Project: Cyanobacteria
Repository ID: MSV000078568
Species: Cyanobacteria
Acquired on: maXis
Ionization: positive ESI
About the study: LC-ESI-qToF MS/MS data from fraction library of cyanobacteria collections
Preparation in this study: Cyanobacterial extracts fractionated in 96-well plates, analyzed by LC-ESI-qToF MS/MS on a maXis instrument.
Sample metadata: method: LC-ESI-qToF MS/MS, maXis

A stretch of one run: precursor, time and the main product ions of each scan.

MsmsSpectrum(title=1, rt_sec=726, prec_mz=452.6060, mzs=[421.8353,259.0803,385.2921,226.9990,273.0552,409.0931,183.0036,343.2249,450.3015,169.1955,329.2478,352.8958], intensities=[999,964,894,859,824,736,684,684,684,614,614,491])

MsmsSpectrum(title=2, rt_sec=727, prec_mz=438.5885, mzs=[371.2473,436.3128,227.2059,172.1806,369.2880,315.1795,301.2560,313.1264,325.2047,393.2913,133.0124,398.1373,435.3748,373.2416], intensities=[999,736,605,565,565,552,539,513,513,513,500,500,486,460])

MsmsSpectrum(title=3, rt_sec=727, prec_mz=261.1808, mzs=[197.1827,115.0970,259.1860,53.9392], intensities=[999,764,745,705])

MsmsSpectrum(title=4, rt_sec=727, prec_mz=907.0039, mzs=[227.0033,839.6832,840.6890,903.7730,635.0251,904.7845,703.0254,520.3672,363.0116,771.0265,567.0141,431.0112,903.8624,228.0047,266.0303,606.4227,499.0099,506.3340,904.9351,772.0387,756.5466,498.4247,431.2897,158.9987,299.0439,505.3425,522.3668,516.0403], intensities=[999,393,257,215,198,192,186,184,178,171,155,152,128,120,112,109,103,101,97,94,88,86,81,78,77,77,77,75])

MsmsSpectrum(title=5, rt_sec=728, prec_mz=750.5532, mzs=[709.5443,711.5439,710.5476,712.5502,431.0098,747.0190,363.0080,619.3652,748.0160,313.3450,133.0928,448.0087,159.0008,314.3392,471.4246,706.5758,130.0134,481.3987,655.4606,258.2256,481.1062,694.4967,713.5538,366.9091,366.9777,497.4290,498.4459,574.6237], intensities=[999,526,397,349,204,189,160,115,101,91,79,75,69,67,67,67,66,66,66,64,64,64,64,63,61,61,61,61])

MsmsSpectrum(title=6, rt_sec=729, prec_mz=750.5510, mzs=[709.5507,711.5526,710.5562,712.5573,693.5194,227.0067,695.5312,497.4206,694.5108,748.0272,747.0209,313.3446,713.5148,703.0233,749.0349,109.1242,127.0677,656.3340,685.6107,710.0990], intensities=[999,383,381,336,133,86,78,75,69,67,55,54,54,51,51,47,43,42,41,41])

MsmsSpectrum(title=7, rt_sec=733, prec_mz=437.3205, mzs=[434.3135,260.1317,199.0043,322.1565,371.1582,348.2947,186.1859,284.2948,406.2083,301.1608,434.2762,242.2758,184.8874,200.1176], intensities=[999,966,949,883,849,816,766,699,699,683,649,616,583,583])

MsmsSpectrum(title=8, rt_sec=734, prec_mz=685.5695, mzs=[683.4323,617.4998,311.2809,430.8992,282.9211,281.0564,581.2436,551.3446,486.1786,177.0098,622.3832,383.2591,298.8999,373.0197,435.2768,281.9345,315.0632,269.2132,217.1191,306.1339,329.1164,619.0068,363.3475,218.9204,569.5673,650.3998,167.0632,466.5089], intensities=[999,225,169,163,160,155,143,138,135,132,129,127,124,124,124,121,121,118,115,115,115,115,113,110,110,110,107,107])

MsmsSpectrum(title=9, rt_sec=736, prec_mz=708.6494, mzs=[495.2656,663.4540,551.3292,664.4605,496.2686,439.2048,607.3956,552.3330,440.2079,665.4628,497.2712,608.3967,553.3367,666.4688,664.1577], intensities=[999,648,539,325,317,279,195,123,116,79,69,62,51,46,43])

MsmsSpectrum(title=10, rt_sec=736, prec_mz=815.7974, mzs=[713.5337,714.5396,813.6627,207.0976,150.1256,226.9532,362.9262,457.2953,715.5334,184.8883,529.4289,813.5739,291.1905,501.3480,544.3873,799.6118,148.1230,536.2781,230.9937,531.3308,617.4503,309.1963,455.2871,713.4402,678.5983,292.1984,655.4503,685.5438], intensities=[999,526,351,347,215,207,183,183,175,174,147,143,136,130,130,119,111,111,109,107,106,96,96,94,92,90,90,90])

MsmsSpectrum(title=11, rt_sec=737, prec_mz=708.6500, mzs=[495.2651,663.4532,551.3283,664.4565,496.2668,552.3298,439.2019,607.3896,665.4592,608.3907,553.3341,440.2039,497.2739,383.1375,666.4580], intensities=[999,977,532,441,280,278,230,186,126,89,77,75,66,59,40])

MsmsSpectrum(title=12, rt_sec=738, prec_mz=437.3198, mzs=[371.1662,186.2189,344.7909,230.9508,184.8868,391.2879,185.2181,224.2558,297.0589,177.8317,435.2156,320.8583,372.1750,367.1969,434.2813,210.1243], intensities=[999,715,397,390,361,354,326,319,319,291,283,276,276,255,255,248])

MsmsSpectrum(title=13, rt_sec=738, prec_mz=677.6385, mzs=[663.4534,495.2654,551.3301,496.2651,439.2046,664.4562,607.3928,675.4634,552.3297,435.2792,590.4813,226.9500,269.0143,440.2068,652.4576,94.9781,176.9041,384.1418,381.1625,367.7997,474.9331,632.3730,441.2097,537.9049,673.5430,318.2365,361.2910,608.9432], intensities=[999,738,461,434,415,406,320,150,143,109,100,99,94,94,92,85,83,82,80,71,71,71,70,68,68,67,67,65])

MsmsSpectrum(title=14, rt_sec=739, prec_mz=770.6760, mzs=[108.0795,226.9485,362.9249,430.9084,498.8995,663.4584,635.8836,109.0829,702.8526,768.4911,634.8770,566.8845,363.9259,441.2525,600.7985,293.0081,730.0575,158.9608,441.7612,570.4179,662.4175,107.0741,768.7615,442.2634,767.5150,401.9566,163.1154,436.9601], intensities=[999,583,279,189,181,133,123,117,117,115,94,84,75,74,72,71,71,70,70,70,70,66,64,63,63,62,59,59])

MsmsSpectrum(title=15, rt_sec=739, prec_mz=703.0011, mzs=[495.2654,551.3268,226.9487,663.4545,430.9120,701.4070,158.9631,439.2003,607.3937,566.8885,362.9246,700.5127,294.9362,361.1344,498.8951,664.4459,289.0962,306.0853,383.1382,159.9915,431.9308,567.1478,159.9664,198.9934,623.3917,698.9884,132.9813,142.9444], intensities=[999,817,811,683,457,427,292,284,178,163,157,117,99,95,88,80,70,70,69,66,62,62,60,59,58,56,55,55])

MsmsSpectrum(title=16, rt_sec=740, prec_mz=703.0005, mzs=[495.2648,663.4533,226.9501,551.3287,430.9123,701.3982,439.2043,607.3898,158.9630,498.8991,383.1472,345.1600,566.8839,362.9314,346.1585,685.4293,251.1161,496.2561,417.2010,319.8154,146.8493,361.1493,161.0156,378.8473,551.2576,502.9356,670.4749,362.1055], intensities=[999,775,675,652,321,278,260,249,218,145,123,103,90,77,76,70,62,60,57,56,53,51,49,49,48,47,47,47])

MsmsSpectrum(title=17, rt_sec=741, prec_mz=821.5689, mzs=[685.4334,686.4401,687.4365,160.1254,226.9536,161.1054,158.9651,715.5500,685.5105,163.1232,162.1071,326.0703,430.9169,165.0992,818.6334,818.5231,404.2912,489.3072,563.4918,420.8798,439.1897,686.0960,155.1211,377.2763,716.5828,146.0931,164.1468,333.1407], intensities=[999,560,180,109,105,102,100,93,89,83,80,79,76,75,75,74,70,67,67,64,63,63,61,61,61,60,60,60])

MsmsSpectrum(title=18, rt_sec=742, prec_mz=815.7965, mzs=[713.5348,685.4316,150.1265,714.5380,151.1254,226.9451,457.2971,207.1006,501.3517,813.6604,543.4032,813.5453,715.5404,507.4522,314.2738,291.1888,686.4312,430.9149,485.2953,338.1580,503.3692,602.4362,146.1149,309.2001,107.0704,157.9898,181.0338,311.1488], intensities=[999,914,866,826,461,325,280,264,235,216,205,203,197,187,157,149,144,141,139,136,136,136,133,133,131,131,131,131])

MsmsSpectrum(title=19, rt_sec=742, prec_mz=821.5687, mzs=[685.4367,686.4365,226.9492,687.4410,161.1057,157.0820,164.1432,688.4594,294.9405,818.6633,321.2302,716.5472,493.2760,158.9639,786.0876,248.9985,158.1549,288.1649,788.4719,156.9883,256.9493,291.8896,503.3722,362.4013,483.9240,531.4093,89.0462,90.0009], intensities=[999,536,370,310,181,177,168,162,147,129,110,106,102,100,100,93,91,91,89,85,85,85,83,81,81,81,79,79])

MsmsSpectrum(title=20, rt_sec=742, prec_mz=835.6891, mzs=[173.0782,226.9520,566.8908,702.8610,634.8746,175.1208,158.9632,833.6476,174.0812,362.9254,498.9006,430.9242,294.9398,177.1350,421.2683,174.1337,339.1724,685.4364,176.1279,734.7838,128.0057,394.2353,641.1632,46.9000,129.9857,293.2035,319.2288,412.9446], intensities=[999,726,422,216,213,194,165,157,141,133,133,118,115,95,91,85,82,82,80,80,76,74,74,70,70,70,70,70])

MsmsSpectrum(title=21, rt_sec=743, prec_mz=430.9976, mzs=[226.9496,158.9646,429.3170,294.9407,362.1857,428.2780,153.1104,137.1192,346.9982,397.2245,91.8778,265.1743,391.6714,362.9304], intensities=[999,418,107,76,64,61,57,55,54,53,47,47,47,43])

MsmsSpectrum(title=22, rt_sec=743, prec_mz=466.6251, mzs=[464.3043,265.9596,464.7678,463.2712,244.2638,267.0995,364.0400,242.2463,268.1609,329.1217,376.2456,463.7798,158.9644,329.1758], intensities=[999,447,421,394,368,350,342,315,315,315,315,315,307,307])

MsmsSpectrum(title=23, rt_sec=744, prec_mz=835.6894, mzs=[226.9507,173.0787,566.8892,702.8600,158.9643,362.9224,430.9137,634.8846,294.9443,702.7844,175.1262,498.9033,770.8442,129.9948,499.9240,292.9638,833.2783,174.1312,90.9759,289.1693,183.0692,279.1792,567.8877,364.2869,703.8799,227.9463,375.2542,521.4694], intensities=[999,627,403,298,256,190,170,152,131,110,106,104,104,98,98,94,91,88,84,84,83,83,79,77,77,76,76,76])

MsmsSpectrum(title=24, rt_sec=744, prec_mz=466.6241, mzs=[463.2805,265.9618,226.9501,464.2938,384.9611,422.1630,221.1056,451.7866,330.9916,464.7758,145.0871,136.8209,158.9648,383.1632,395.3502,394.1995,404.9519,463.7790], intensities=[999,711,655,577,533,522,488,466,455,455,444,422,411,400,400,388,388,366])

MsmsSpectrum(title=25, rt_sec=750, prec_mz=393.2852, mzs=[158.9626,329.2366,188.9804,226.9585,243.1201,265.9619,241.8527,253.2081,328.0497,391.1891,90.9795,350.7965,151.1465], intensities=[999,480,378,378,314,314,295,288,288,256,250,243,224])

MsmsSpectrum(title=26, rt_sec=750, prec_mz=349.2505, mzs=[347.1609,226.9554,157.8620,346.1602,211.0171,307.2467,347.2608], intensities=[999,617,580,506,493,481,481])

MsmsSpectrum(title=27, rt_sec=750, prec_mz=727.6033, mzs=[685.4376,686.4384,687.4302,158.9639,226.9507,657.3176,430.9084,657.3730,578.2267,192.9570,250.9552,594.9804,456.8383,469.2784,715.4752,724.4459,431.9174,498.8958,688.4446,337.1483,642.9324,663.4032,342.2834,553.4044,660.4457,725.1317,292.1273,352.8988], intensities=[999,693,120,118,101,100,91,85,82,73,73,73,71,71,71,70,67,67,65,64,64,64,61,61,61,61,59,59])

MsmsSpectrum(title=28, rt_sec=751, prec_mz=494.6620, mzs=[494.6624,226.9953,362.9960,158.9942,294.9973,357.2120,218.8634,312.3861,184.9307,363.8669,492.7701,342.1547,412.3570,216.9655,433.4088,396.4325,491.3948,186.9214,492.5239,257.1456,258.9712,438.3285,276.9858,293.0248,409.8551,425.2101,492.2753,381.8732], intensities=[999,221,76,71,43,39,32,32,31,26,25,24,24,23,23,21,21,19,19,19,18,18,18,18,18,17,17,17])

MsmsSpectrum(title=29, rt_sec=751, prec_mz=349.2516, mzs=[349.2503,347.2259,341.4041,218.2250,100.1291,347.2799], intensities=[999,102,62,58,57,48])
